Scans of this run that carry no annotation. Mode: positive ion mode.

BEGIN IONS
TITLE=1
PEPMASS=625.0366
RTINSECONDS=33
393.9712 2
455.9856 2
475.9931 2
477.9881 5
540.0056 12
558.0160 4
622.0291 100
623.0319 17
END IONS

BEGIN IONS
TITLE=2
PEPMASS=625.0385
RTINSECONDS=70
393.9687 2
475.9926 2
477.9891 4
540.0050 11
558.0172 4
622.0291 100
623.0312 18
END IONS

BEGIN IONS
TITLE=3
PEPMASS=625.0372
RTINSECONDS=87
331.9528 2
393.9708 3
455.9877 3
475.9926 3
477.9896 6
540.0060 14
558.0169 4
622.0287 100
623.0321 18
END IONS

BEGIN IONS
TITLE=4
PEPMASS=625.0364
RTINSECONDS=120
393.9713 3
455.9870 2
475.9936 3
477.9896 6
540.0057 13
558.0161 5
622.0287 100
623.0309 18
END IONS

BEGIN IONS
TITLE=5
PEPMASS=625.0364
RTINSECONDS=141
393.9708 3
455.9867 2
475.9943 3
477.9902 4
540.0056 10
558.0155 4
622.0289 100
623.0316 18
END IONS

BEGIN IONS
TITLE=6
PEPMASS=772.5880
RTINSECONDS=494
146.9817 4
184.0746 100
185.0763 13
332.3005 4
591.5307 8
629.5554 10
630.5480 7
772.5843 11
END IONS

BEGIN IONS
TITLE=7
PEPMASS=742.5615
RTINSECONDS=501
86.0972 3
146.9792 3
184.0743 100
185.0765 3
603.5369 33
604.5405 15
742.5704 4
END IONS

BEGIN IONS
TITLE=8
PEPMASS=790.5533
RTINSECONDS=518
184.0739 23
185.0772 3
263.2367 2
265.2532 3
267.2667 2
337.2770 4
339.2880 3
341.3038 6
350.2705 4
352.2900 2
354.3037 2
602.5256 3
603.5355 100
604.5392 43
605.5432 10
606.5504 3
END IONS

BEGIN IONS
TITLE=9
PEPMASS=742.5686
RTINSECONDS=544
86.0978 2
95.0849 2
124.9996 4
184.0733 100
185.0758 4
339.2889 2
381.2902 2
603.5369 27
604.5404 12
605.5428 2
742.5647 3
END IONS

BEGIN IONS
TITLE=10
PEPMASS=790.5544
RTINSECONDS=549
109.1025 3
123.1155 2
135.1200 2
184.0744 36
263.2354 2
265.2515 4
267.2666 3
337.2736 4
339.2935 3
341.3060 5
350.2696 5
352.2823 3
354.3015 3
603.5359 100
604.5389 41
605.5443 9
606.5465 2
END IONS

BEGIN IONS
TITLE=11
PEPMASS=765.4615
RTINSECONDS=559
86.0980 3
120.9666 2
146.9829 5
167.0371 3
184.0741 100
185.0745 15
186.0786 6
236.2390 3
264.2701 12
274.0903 9
577.5172 10
578.5199 6
590.5363 3
604.5995 4
625.5207 3
629.5455 3
709.4813 3
723.4994 4
761.5842 3
762.6077 6
763.5876 3
END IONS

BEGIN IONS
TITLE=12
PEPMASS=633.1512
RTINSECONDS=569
223.0661 6
224.0655 4
225.0457 5
283.0551 4
285.0123 3
286.0059 4
287.0077 4
299.0649 6
301.0617 4
355.0685 8
356.0716 5
357.0667 12
358.0681 3
361.0281 2
373.0990 2
431.0877 2
633.1501 100
END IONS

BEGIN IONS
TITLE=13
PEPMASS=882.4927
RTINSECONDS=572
283.0207 14
303.9910 5
305.9807 100
306.9804 29
577.5261 6
599.5079 5
603.5425 6
756.5522 9
757.5570 5
782.5831 8
882.4954 41
END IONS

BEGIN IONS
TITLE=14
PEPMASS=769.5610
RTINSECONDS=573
86.0977 3
146.9822 15
184.0736 100
185.0791 5
551.5044 3
573.4786 3
577.5249 3
599.5018 5
600.4999 2
629.5454 4
697.4818 4
723.4960 7
724.4919 3
756.5476 5
757.5574 3
760.5853 5
761.5861 3
END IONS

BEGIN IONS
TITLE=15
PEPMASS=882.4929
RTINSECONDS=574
104.1089 10
146.9814 11
283.0231 12
283.9998 4
305.9823 100
306.9824 15
603.5307 6
782.5625 8
882.4882 39
END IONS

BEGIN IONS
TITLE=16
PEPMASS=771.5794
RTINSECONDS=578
86.0981 4
125.0014 3
146.9822 16
184.0742 100
185.0767 7
577.5147 5
591.5356 6
599.4956 6
600.5048 2
697.4730 3
723.4916 6
724.4997 3
756.5475 5
760.5839 4
END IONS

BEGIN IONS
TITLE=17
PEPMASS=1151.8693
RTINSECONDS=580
86.0974 7
146.9816 13
184.0733 91
185.0781 7
573.4783 6
577.5209 9
599.4991 14
600.5000 5
697.4865 11
723.4979 41
724.4925 7
756.5490 44
757.5560 10
760.5872 35
761.5920 16
762.5990 6
782.5685 100
783.5736 40
784.5753 11
785.5861 6
END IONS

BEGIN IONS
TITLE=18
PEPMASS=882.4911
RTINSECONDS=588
104.1076 4
184.0719 6
283.0217 3
303.9910 5
305.9798 100
306.9810 15
307.9803 5
577.5272 3
603.5331 3
782.5582 3
880.4880 4
882.4943 36
END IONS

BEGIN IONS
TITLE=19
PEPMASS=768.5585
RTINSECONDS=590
120.9679 4
146.9823 11
164.0084 10
184.0738 100
185.0756 9
186.0829 3
264.2703 6
274.0921 4
441.2390 2
551.5084 2
577.5210 3
578.5299 3
599.4985 8
600.5084 3
605.5459 6
627.5359 7
628.5400 5
629.5531 3
631.5687 9
632.5731 3
697.4880 3
723.4971 9
724.4967 4
725.5066 6
756.5430 6
760.5877 6
761.5833 4
768.5531 12
END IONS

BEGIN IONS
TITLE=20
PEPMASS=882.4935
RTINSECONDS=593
104.1083 4
184.0731 4
283.0178 4
284.0023 4
289.9812 4
303.9828 6
305.9813 100
306.9810 20
577.5142 3
782.5750 4
783.5648 3
882.4945 46
END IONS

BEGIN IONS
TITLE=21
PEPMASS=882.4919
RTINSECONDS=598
184.0721 4
283.0181 6
284.0003 4
303.9873 6
305.9808 100
306.9823 16
782.5714 3
880.4821 4
882.4916 46
END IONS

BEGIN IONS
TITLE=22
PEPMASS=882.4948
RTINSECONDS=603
284.0023 8
303.9867 6
305.9802 100
306.9834 25
307.9791 4
882.4901 42
END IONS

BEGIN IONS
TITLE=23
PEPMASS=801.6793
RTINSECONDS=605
146.9787 4
184.0741 100
185.0772 11
603.5345 11
604.5377 8
617.5482 7
END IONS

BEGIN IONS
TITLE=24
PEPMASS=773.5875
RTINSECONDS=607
95.0907 4
111.1159 4
120.9658 3
125.0011 4
135.1187 4
146.9846 8
149.1326 2
164.0081 4
184.0744 100
185.0764 7
195.0018 5
265.2573 5
293.2826 6
577.5216 4
578.5227 4
591.5303 7
592.5426 5
599.4958 6
603.5344 3
606.5534 3
607.5549 4
631.5663 81
632.5712 25
633.5712 8
723.4957 4
724.4844 3
760.5833 5
770.6091 3
END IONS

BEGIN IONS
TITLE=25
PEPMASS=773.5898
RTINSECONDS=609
97.1036 3
135.1168 4
146.9816 11
164.0104 5
184.0735 100
185.0780 5
195.0037 5
265.2501 4
294.2882 3
367.3200 5
577.5137 6
591.5319 7
599.5001 5
607.5546 3
631.5653 75
632.5703 34
633.5806 11
723.4820 4
760.5737 7
771.5410 4
END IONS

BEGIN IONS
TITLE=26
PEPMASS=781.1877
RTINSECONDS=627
125.0004 2
146.9831 4
184.0738 100
285.0118 2
299.0616 5
300.0640 3
301.0577 2
355.0697 5
356.0723 4
357.0685 5
360.0269 3
373.0999 2
577.5222 3
599.5024 4
600.5118 3
723.4904 4
724.5079 2
781.1874 49
END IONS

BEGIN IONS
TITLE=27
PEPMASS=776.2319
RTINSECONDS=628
149.0453 9
167.0568 7
184.0736 27
223.0639 28
224.0646 13
225.0450 15
281.0512 11
285.0103 26
297.0839 8
299.0621 59
300.0646 17
301.0565 13
341.0165 8
355.0705 100
356.0686 37
357.0685 21
359.0284 42
360.0279 19
361.0280 14
371.1015 38
372.1064 13
373.0977 8
429.0897 26
430.0871 9
431.0870 11
445.1210 12
631.5677 30
632.5687 33
END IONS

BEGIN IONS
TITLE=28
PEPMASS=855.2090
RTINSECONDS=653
223.0628 5
225.0396 6
226.0443 2
283.9992 3
285.0102 5
286.0107 5
287.0037 4
299.0603 10
300.0610 4
301.0578 5
305.9862 4
355.0700 19
356.0699 11
357.0695 13
358.0743 3
359.0282 10
360.0277 4
371.1030 7
372.1030 7
373.0972 7
430.0892 3
431.0911 9
445.1217 3
447.1163 4
855.2060 100
END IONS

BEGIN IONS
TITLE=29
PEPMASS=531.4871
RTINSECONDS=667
531.3481 4
531.4863 100
END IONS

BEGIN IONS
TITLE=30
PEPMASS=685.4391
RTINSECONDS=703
215.9999 4
685.4373 100
END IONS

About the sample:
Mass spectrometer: maXis
Sample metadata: method: C18 reverse phase, positive ESI, maXis Impact; run type: blank
Dataset: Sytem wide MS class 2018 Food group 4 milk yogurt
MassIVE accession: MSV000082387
